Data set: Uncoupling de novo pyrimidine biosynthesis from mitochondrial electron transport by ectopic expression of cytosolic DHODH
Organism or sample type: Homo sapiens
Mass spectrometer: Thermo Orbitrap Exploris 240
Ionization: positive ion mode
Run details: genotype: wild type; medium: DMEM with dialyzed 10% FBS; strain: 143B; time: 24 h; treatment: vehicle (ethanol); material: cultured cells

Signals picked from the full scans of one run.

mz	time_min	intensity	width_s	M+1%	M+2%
171.113	0.56	1.7e6	10	-	-
171.113	0.64	1.7e6	7	-	-
171.113	0.77	1.7e6	9	-	-
104.071	0.91	1.5e6	13	-	-
171.113	0.96	1.7e6	12	-	-
194.085	1.05	1.3e6	6	-	-
85.076	1.07	1.5e6	5	-	-
100.076	1.10	3.0e6	29	-	-
760.585	1.13	1.2e7	11	47	12
786.601	1.13	5.7e6	11	48	-
732.554	1.13	2.4e6	11	41	-
703.575	1.13	1.7e6	11	48	-
758.570	1.13	1.5e6	11	47	-
734.571	1.13	1.4e6	12	46	13
788.618	1.14	2.4e6	11	48	15
391.284	1.14	1.8e6	10	27	-
810.602	1.14	1.3e6	11	54	-
746.606	1.16	1.6e6	11	52	11
414.285	1.29	1.8e6	20	-	-
311.185	1.29	1.3e6	9	18	-
160.043	1.32	2.0e6	3	-	-
294.207	1.33	1.5e6	19	-	-
387.180	1.35	2.2e7	17	23	3
404.207	1.35	2.1e7	17	25	3
432.238	1.35	4.0e6	16	27	4
280.264	1.35	2.6e6	16	21	-
267.123	1.35	1.6e6	18	13	-
298.274	1.35	1.5e6	18	21	-
160.043	1.36	1.0e7	4	-	-
314.269	1.36	1.4e6	16	20	-
335.106	1.39	3.5e7	8	17	4
296.259	1.39	7.4e6	16	22	2
380.164	1.39	7.3e6	9	21	2
294.243	1.39	2.9e6	16	19	-
312.253	1.39	2.0e6	17	20	-
183.078	1.39	1.8e6	9	6	-
352.133	1.39	1.7e6	7	17	-
310.238	1.39	1.3e6	14	-	-
176.071	1.41	7.4e6	7	10	-
357.088	1.41	5.7e6	9	18	3
158.154	1.41	2.7e6	10	12	-
438.170	1.41	2.0e6	8	20	-
278.248	1.41	1.6e6	15	18	-
207.159	1.41	1.4e6	9	12	71
192.138	1.44	5.4e6	10	13	-
226.180	1.44	3.2e6	7	12	-
244.191	1.44	2.8e6	7	14	5
245.186	1.46	1.2e6	7	12	-
163.133	1.46	1.2e6	7	9	8
212.165	1.50	2.9e6	6	13	-
230.175	1.50	1.7e6	6	16	12
182.154	1.52	2.7e6	8	14	-
146.118	1.52	1.6e6	8	9	-
180.102	1.52	1.2e6	8	11	-
231.170	1.53	1.6e6	6	13	-
164.074	1.53	1.5e6	5	-	-
100.076	1.55	3.1e6	42	-	-
198.149	1.55	2.3e6	5	-	-
244.154	1.55	2.0e6	7	12	-
456.126	1.56	4.3e6	4	18	-
354.145	1.56	3.9e6	5	21	-
195.123	1.56	3.1e6	5	8	-
184.133	1.56	2.8e6	4	-	-
239.149	1.56	2.5e6	5	11	-
186.112	1.56	2.0e6	4	10	-
218.139	1.56	1.8e6	4	-	-
217.155	1.56	1.6e6	4	-	-
226.144	1.56	1.6e6	4	-	-
232.154	1.56	1.4e6	4	-	-
229.155	1.56	1.3e6	3	-	-
201.160	1.56	1.3e6	3	-	-
326.208	1.56	1.2e6	3	-	-
170.118	1.58	5.9e6	4	10	-
114.091	1.58	3.7e6	3	-	-
188.128	1.58	2.9e6	4	-	-
187.144	1.58	1.6e6	5	-	-
307.115	1.58	1.5e6	7	18	-
285.133	1.58	1.3e6	6	14	-
171.113	1.60	4.7e6	7	9	-
104.071	1.60	4.4e6	7	5	-
190.107	1.60	3.4e6	8	11	-
194.085	1.60	2.5e6	21	8	-
330.191	1.60	1.2e6	8	18	-
212.095	1.61	1.3e7	24	8	5
353.117	1.61	1.3e6	8	18	-
114.091	1.64	1.4e7	3	-	-
220.118	1.67	1.7e7	4	-	-
114.091	1.67	1.7e7	7	7	-
234.077	1.67	2.1e6	36	-	-
242.100	1.67	1.5e6	4	-	-
190.107	1.70	2.4e6	12	-	-
220.118	1.72	2.7e7	4	10	1
171.113	1.72	5.1e6	5	-	-
298.097	1.73	2.7e6	12	13	4
114.091	1.75	9.2e6	4	-	-
305.125	1.75	2.9e6	12	17	-
242.100	1.75	2.2e6	8	10	-
104.071	1.80	3.7e6	6	-	-
104.071	1.84	3.3e6	11	-	-
114.091	2.02	2.1e6	7	-	-
114.091	2.05	2.1e6	14	-	-
100.076	2.21	2.9e6	10	-	-
100.076	2.38	3.3e6	16	-	-
306.181	2.38	2.0e6	5	17	-
298.097	2.39	2.1e7	4	11	4
304.300	2.39	8.0e6	30	23	2
239.139	2.39	7.0e6	4	12	-
355.064	2.39	4.6e6	4	19	5
354.145	2.39	4.0e6	4	18	-
233.150	2.39	2.9e6	3	-	-
161.092	2.39	2.8e6	3	6	-
229.155	2.39	2.5e6	4	-	-
515.170	2.39	1.9e6	3	24	-
218.139	2.39	1.8e6	3	-	-
226.180	2.39	1.6e6	4	16	-
203.139	2.39	1.6e6	4	-	-
184.133	2.39	1.3e6	3	-	-
170.118	2.41	8.5e6	4	9	-
188.128	2.41	4.4e6	4	9	-
167.093	2.41	2.8e6	4	9	-
189.123	2.41	1.7e6	4	-	-
168.066	2.41	1.3e6	3	-	-
147.076	2.41	1.2e6	4	5	-
456.126	2.43	4.5e6	6	21	8
220.118	2.44	3.5e6	5	-	-
124.039	2.44	2.1e6	4	-	-
171.113	2.44	1.7e6	5	-	-
100.076	2.47	2.9e6	3	-	-
168.066	2.49	4.2e6	8	9	-
104.071	2.49	2.2e6	11	-	-
124.039	2.52	5.5e6	8	7	-
100.076	2.60	2.9e6	8	-	-
100.076	2.67	2.9e6	5	-	-
85.076	2.69	1.4e6	4	-	-
100.076	2.74	3.1e6	8	-	-
104.071	2.77	2.3e6	18	-	-
242.100	2.81	7.8e6	21	-	-
220.118	2.83	6.2e7	21	10	1
202.107	2.85	1.3e6	13	12	-
305.124	2.91	9.8e6	25	15	1
171.113	2.91	1.7e6	23	-	-
166.086	2.95	1.3e6	7	-	-
100.076	2.97	3.1e6	8	-	-
268.104	2.99	1.4e7	17	10	-
100.076	3.03	3.0e6	5	-	-
353.117	3.13	2.8e6	28	-	-
104.071	3.25	2.3e6	28	-	-
171.113	3.27	1.6e6	10	-	-
104.071	3.28	2.2e6	6	-	-
120.081	3.31	1.9e6	8	-	-
166.086	3.33	1.4e7	11	-	-
120.081	3.41	3.2e6	6	-	-
194.085	3.42	1.4e6	7	-	-
104.071	3.49	2.6e6	15	-	-
120.081	3.55	1.2e7	5	-	-
194.085	3.55	2.2e6	7	7	-
100.076	3.61	3.2e6	13	-	-
212.095	3.62	1.5e7	18	-	-
166.086	3.66	1.4e8	15	10	-
120.081	3.66	2.1e7	4	9	-
194.085	3.67	2.5e6	16	9	-
120.081	3.69	2.0e7	11	9	-
132.102	3.73	1.6e7	7	-	-
86.096	3.73	2.2e6	6	-	-
120.081	3.76	1.5e7	8	-	-
100.076	3.80	3.2e6	15	-	-
166.088	3.81	1.8e6	7	-	-
194.085	3.86	2.0e6	5	-	-
132.102	3.87	3.1e7	7	-	-
86.096	3.87	5.6e6	7	-	-
104.071	3.89	2.7e6	8	-	-
167.090	3.92	2.3e6	7	-	-
86.096	3.94	8.6e6	7	-	-
132.102	3.98	5.5e7	7	-	-
86.096	4.01	1.1e7	4	7	-
194.085	4.01	2.1e6	10	-	-
104.071	4.03	2.7e6	9	-	-
86.096	4.04	1.3e7	5	6	-
133.105	4.08	7.2e6	17	-	-
86.096	4.15	2.0e7	7	6	-
132.102	4.18	1.1e8	10	-	-
86.096	4.18	2.0e7	5	6	-
219.098	4.25	1.5e6	33	-	-
86.096	4.26	2.1e7	8	-	-
133.105	4.26	7.6e6	13	-	-
194.085	4.26	2.4e6	10	-	-
171.113	4.26	2.2e6	79	-	-
130.159	4.28	1.3e6	6	-	-
86.097	4.34	1.7e7	4	6	-
86.096	4.45	1.9e7	9	-	-
86.097	4.51	1.8e7	5	7	-
86.096	4.54	2.3e7	8	6	-
212.095	4.54	1.4e7	7	-	-
104.071	4.54	2.6e6	13	-	-
100.076	4.57	3.1e6	21	-	-
132.102	4.62	9.8e7	13	-	-
150.058	4.70	1.7e7	9	-	-
100.076	4.73	2.9e6	3	-	-
194.085	4.76	2.2e6	11	-	-
86.096	4.79	1.1e7	8	-	-
